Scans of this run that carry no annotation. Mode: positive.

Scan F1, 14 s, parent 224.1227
peaks:
  51.022: 1000
  52.027: 82
  53.036: 230
  63.941: 225
  65.040: 376
  76.927: 378
  77.038: 778
  78.041: 333
  79.056: 386
  91.052: 832
  153.060: 135
  207.964: 116

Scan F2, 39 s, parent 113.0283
peaks:
  50.015: 135
  52.017: 176
  53.038: 193
  55.933: 1000
  72.937: 121
  74.934: 46

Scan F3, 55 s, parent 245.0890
peaks:
  51.012: 66
  53.029: 42
  55.923: 44
  56.957: 78
  58.053: 58
  65.026: 1000
  76.013: 62
  77.024: 470
  78.934: 52
  91.036: 631
  103.032: 120
  104.036: 99
  105.022: 41
  117.036: 79
  140.032: 47
  155.038: 55
  183.027: 50

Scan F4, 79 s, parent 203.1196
peaks:
  51.026: 279
  55.059: 239
  56.015: 66
  56.040: 96
  56.059: 102
  57.049: 897
  61.001: 413
  63.026: 99
  71.064: 426
  75.026: 214
  76.024: 130
  77.043: 1000
  79.034: 138
  79.044: 229
  89.039: 83
  90.052: 168
  91.060: 162
  99.025: 74
  101.049: 100
  102.059: 93
  103.056: 115
  114.052: 226
  115.060: 239
  117.063: 211
  125.054: 126
  126.053: 76
  128.058: 86
  131.055: 98
  138.049: 83
  140.058: 152
  149.045: 158
  150.053: 184
  151.048: 145
  151.062: 141
  152.054: 197
  177.075: 118

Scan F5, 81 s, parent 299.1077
peaks:
  55.061: 331
  56.948: 123
  63.025: 224
  65.042: 88
  66.036: 192
  77.042: 152
  91.059: 1000
  91.081: 55
  101.050: 221
  103.060: 177
  104.041: 95
  115.063: 465
  140.059: 551
  141.060: 249
  142.074: 270
  143.080: 134
  151.061: 155
  152.061: 70
  167.078: 255
  168.084: 372
  176.064: 366
  179.086: 143
  196.109: 125
  228.087: 278

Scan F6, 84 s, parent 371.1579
peaks:
  56.963: 465
  84.026: 431
  91.054: 136
  97.029: 444
  113.080: 252
  118.040: 702
  124.044: 201
  129.065: 885
  143.069: 645
  145.064: 121
  146.056: 373
  154.069: 105
  169.021: 287
  169.069: 781
  170.042: 337
  172.010: 290
  174.043: 1000
  175.091: 368
  182.082: 294
  188.902: 515
  194.098: 131
  230.092: 344

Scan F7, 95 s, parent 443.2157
peaks:
  55.040: 227
  59.033: 1000
  70.046: 196
  83.984: 313
  90.021: 499
  91.025: 627
  96.053: 259
  103.029: 204
  107.018: 165
  128.015: 168
  130.026: 224
  144.001: 186
  156.040: 291
  181.991: 151
  182.014: 101
  196.020: 104
  225.036: 179
  236.049: 74
  239.051: 49
  411.024: 235

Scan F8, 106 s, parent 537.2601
peaks:
  62.981: 1000
  83.059: 51
  92.994: 55
  104.992: 50
  105.007: 77
  107.003: 52
  120.082: 69
  146.981: 40
  167.057: 68
  180.023: 42
  181.060: 43
  205.077: 146
  210.065: 93
  264.069: 57

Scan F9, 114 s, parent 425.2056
peaks:
  69.069: 237
  73.026: 242
  81.071: 199
  86.094: 245
  91.051: 81
  92.057: 55
  103.871: 59
  108.083: 93
  129.052: 99
  140.048: 212
  141.049: 163
  142.077: 74
  167.058: 1000
  168.064: 193
  180.086: 111
  181.074: 125
  223.045: 67
  233.118: 75

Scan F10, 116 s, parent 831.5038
peaks:
  72.073: 105
  86.087: 1000
  173.107: 42
  195.052: 67
  256.200: 157

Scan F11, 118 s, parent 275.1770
peaks:
  54.026: 147
  55.050: 172
  57.063: 1000
  60.035: 128
  61.004: 968
  62.006: 94
  63.003: 133
  67.047: 308
  72.035: 262
  91.047: 74
  105.057: 85
  107.058: 108
  136.029: 89
  141.051: 63
  148.003: 87
  151.182: 65

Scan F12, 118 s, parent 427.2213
peaks:
  55.343: 55
  98.060: 561
  142.485: 305
  155.084: 1000
  197.050: 369

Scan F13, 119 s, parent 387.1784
peaks:
  77.029: 467
  78.033: 62
  79.045: 413
  91.042: 106
  103.042: 356
  105.058: 1000
  106.061: 67

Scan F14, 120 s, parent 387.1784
peaks:
  77.030: 418
  79.045: 330
  80.047: 67
  91.044: 76
  93.059: 44
  103.043: 127
  105.058: 1000
  106.062: 89

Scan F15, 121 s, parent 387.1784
peaks:
  77.027: 417
  79.041: 384
  91.041: 114
  103.041: 172
  104.044: 63
  105.056: 1000
  106.061: 72

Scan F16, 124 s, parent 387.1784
peaks:
  77.030: 460
  79.045: 601
  91.045: 44
  103.042: 277
  105.059: 1000
  106.060: 86

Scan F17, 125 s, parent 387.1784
peaks:
  77.053: 410
  79.069: 401
  80.070: 54
  91.070: 55
  103.074: 157
  105.089: 1000
  106.092: 91

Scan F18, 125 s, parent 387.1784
peaks:
  51.031: 89
  77.052: 616
  79.067: 605
  91.068: 97
  103.073: 250
  105.088: 1000
  106.090: 108

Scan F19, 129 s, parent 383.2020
peaks:
  79.050: 353
  105.069: 1000
  105.107: 135
  110.952: 369
  118.063: 67
  152.065: 164
  212.147: 320
  279.068: 203
  311.145: 179
  353.195: 92

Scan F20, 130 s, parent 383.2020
peaks:
  51.016: 243
  65.030: 267
  79.045: 1000
  82.989: 84
  91.046: 119
  93.060: 101
  96.995: 86
  103.043: 330
  105.058: 886
  140.032: 211
  184.090: 186
  307.040: 64

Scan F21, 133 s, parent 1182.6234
peaks:
  284.215: 56
  348.173: 41
  349.235: 90
  435.234: 68
  535.271: 46
  589.352: 105
  623.318: 53
  623.346: 42
  706.342: 102
  747.455: 44
  789.464: 52
  790.456: 41
  817.452: 48
  834.443: 43
  877.417: 43
  935.503: 60
  948.505: 58
  990.485: 45
  1005.538: 272
  1006.537: 164
  1007.528: 54
  1074.587: 49
  1100.618: 81
  1118.622: 1000
  1119.628: 661
  1120.618: 258
  1121.620: 50
  1182.620: 51

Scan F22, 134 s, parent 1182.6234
peaks:
  298.141: 61
  362.194: 71
  367.199: 47
  435.260: 46
  440.200: 65
  461.230: 49
  536.221: 56
  536.254: 60
  575.294: 63
  589.340: 112
  590.346: 113
  594.297: 55
  649.338: 55
  702.444: 54
  703.407: 49
  706.374: 73
  732.385: 64
  747.413: 66
  747.448: 76
  789.457: 82
  804.473: 46
  808.332: 56
  860.404: 46
  878.427: 46
  970.410: 51
  1005.537: 274
  1006.533: 259
  1007.534: 65
  1074.615: 54
  1076.566: 65
  1100.616: 74
  1118.622: 970
  1119.630: 1000
  1119.766: 50
  1120.628: 226
  1121.614: 79

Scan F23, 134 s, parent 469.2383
peaks:
  57.067: 1000
  79.050: 123
  83.085: 680
  138.096: 51
  159.120: 307
  199.168: 416
  200.094: 515
  229.067: 206
  240.157: 497
  245.080: 344
  310.095: 180
  336.055: 248

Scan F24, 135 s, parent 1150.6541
peaks:
  320.151: 45
  407.257: 39
  463.195: 69
  492.295: 67
  506.257: 56
  506.294: 43
  524.254: 81
  542.276: 40
  568.257: 72
  591.332: 54
  637.370: 56
  649.796: 58
  656.347: 51
  681.324: 43
  682.329: 53
  738.399: 96
  755.357: 53
  791.435: 49
  904.517: 46
  950.514: 48
  951.535: 39
  993.538: 87
  1007.558: 46
  1019.543: 72
  1020.569: 50
  1037.564: 303
  1038.567: 194
  1039.560: 72
  1053.561: 43
  1106.598: 45
  1107.627: 47
  1132.624: 108
  1133.604: 57
  1133.631: 46
  1134.632: 56
  1150.644: 1000

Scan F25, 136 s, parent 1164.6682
peaks:
  411.215: 48
  437.190: 46
  479.223: 31
  479.273: 56
  480.264: 47
  566.297: 48
  567.292: 34
  579.323: 39
  605.347: 55
  633.336: 41
  653.375: 42
  679.389: 41
  680.390: 40
  718.420: 46
  736.434: 44
  805.440: 32
  805.492: 32
  918.530: 52
  919.540: 35
  924.429: 45
  965.555: 35
  1017.538: 37
  1033.553: 69
  1035.564: 50
  1036.562: 63
  1037.558: 49
  1051.576: 360
  1052.586: 255
  1053.591: 105
  1090.635: 32
  1105.623: 35
  1146.650: 63
  1146.691: 42
  1147.656: 54
  1148.667: 55
  1164.665: 1000

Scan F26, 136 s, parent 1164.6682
peaks:
  128.033: 51
  441.225: 33
  479.291: 38
  505.390: 40
  566.308: 63
  575.335: 30
  605.345: 60
  621.294: 31
  633.352: 34
  634.335: 31
  636.355: 39
  653.370: 36
  669.342: 30
  690.855: 41
  718.444: 48
  736.419: 74
  805.448: 43
  833.447: 65
  836.423: 31
  918.540: 30
  923.446: 44
  964.553: 49
  965.566: 34
  1006.532: 33
  1021.556: 34
  1033.576: 90
  1034.561: 48
  1035.564: 37
  1036.534: 30
  1038.548: 38
  1051.579: 406
  1052.584: 286
  1053.577: 91
  1146.632: 53
  1147.646: 50
  1164.666: 1000

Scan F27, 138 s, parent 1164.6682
peaks:
  86.096: 43
  87.097: 56
  219.140: 48
  338.125: 47
  407.252: 57
  447.213: 44
  539.313: 45
  540.302: 48
  553.262: 70
  555.327: 91
  559.289: 55
  566.303: 104
  575.332: 67
  605.355: 81
  640.341: 42
  653.388: 52
  653.501: 45
  677.360: 74
  679.401: 54
  719.423: 54
  736.407: 78
  737.419: 73
  804.470: 46
  964.563: 53
  989.578: 73
  991.526: 50
  1005.570: 43
  1033.568: 125
  1036.561: 61
  1037.548: 47
  1051.589: 322
  1052.583: 315
  1053.593: 121
  1054.604: 44
  1147.683: 47
  1164.668: 1000

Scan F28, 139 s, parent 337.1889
peaks:
  139.052: 109
  140.046: 89
  152.054: 54
  166.062: 332
  167.071: 1000
  168.073: 144
  177.053: 92
  178.061: 88
  179.070: 122
  180.077: 56
  181.072: 79
  192.071: 78
  193.074: 218
  194.055: 132
  194.081: 104
  195.066: 90
  195.085: 98
  196.073: 45
  196.094: 41
  206.077: 59
  209.079: 52
  210.076: 114
  218.084: 56
  219.086: 142
  221.070: 87
  222.054: 78
  222.074: 76
  235.086: 98
  265.103: 44

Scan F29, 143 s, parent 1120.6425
peaks:
  112.109: 61
  405.253: 80
  407.237: 97
  441.223: 96
  508.266: 111
  530.251: 65
  538.235: 113
  538.273: 199
  561.316: 83
  562.318: 93
  566.303: 62
  625.346: 62
  651.316: 64
  651.351: 137
  674.396: 136
  708.381: 155
  717.382: 73
  761.423: 115
  874.526: 107
  875.507: 127
  879.430: 73
  880.433: 102
  920.502: 103
  921.532: 70
  945.539: 86
  989.553: 120
  990.517: 69
  992.535: 61
  993.491: 65
  993.523: 89
  1007.547: 697
  1008.549: 617
  1009.559: 117
  1102.623: 153
  1103.613: 76
  1120.637: 1000

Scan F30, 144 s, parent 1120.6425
peaks:
  256.217: 74
  266.148: 112
  278.097: 73
  278.206: 56
  407.232: 56
  492.286: 67
  508.271: 64
  509.268: 69
  512.274: 100
  538.256: 80
  538.277: 69
  539.263: 77
  561.315: 105
  625.356: 123
  651.355: 96
  652.328: 73
  652.370: 62
  674.406: 69
  702.381: 57
  708.383: 201
  761.430: 59
  874.514: 72
  875.499: 57
  879.435: 112
  920.520: 81
  977.531: 101
  989.536: 95
  990.531: 57
  992.517: 89
  994.543: 56
  1007.549: 562
  1008.549: 458
  1009.558: 93
  1102.613: 86
  1103.638: 92
  1120.630: 1000

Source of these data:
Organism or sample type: Antarctic bacteria
Acquired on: Agilent QTOF
Study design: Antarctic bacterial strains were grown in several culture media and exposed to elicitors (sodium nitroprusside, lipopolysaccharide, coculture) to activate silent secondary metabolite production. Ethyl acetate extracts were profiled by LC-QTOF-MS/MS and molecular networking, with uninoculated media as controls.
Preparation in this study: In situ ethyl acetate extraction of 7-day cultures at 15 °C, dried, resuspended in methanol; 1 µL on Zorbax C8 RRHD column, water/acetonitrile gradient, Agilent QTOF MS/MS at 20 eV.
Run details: medium: IMA
Data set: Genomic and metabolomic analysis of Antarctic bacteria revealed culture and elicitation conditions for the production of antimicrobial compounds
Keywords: Metabolome, Antarctic, Bacteria
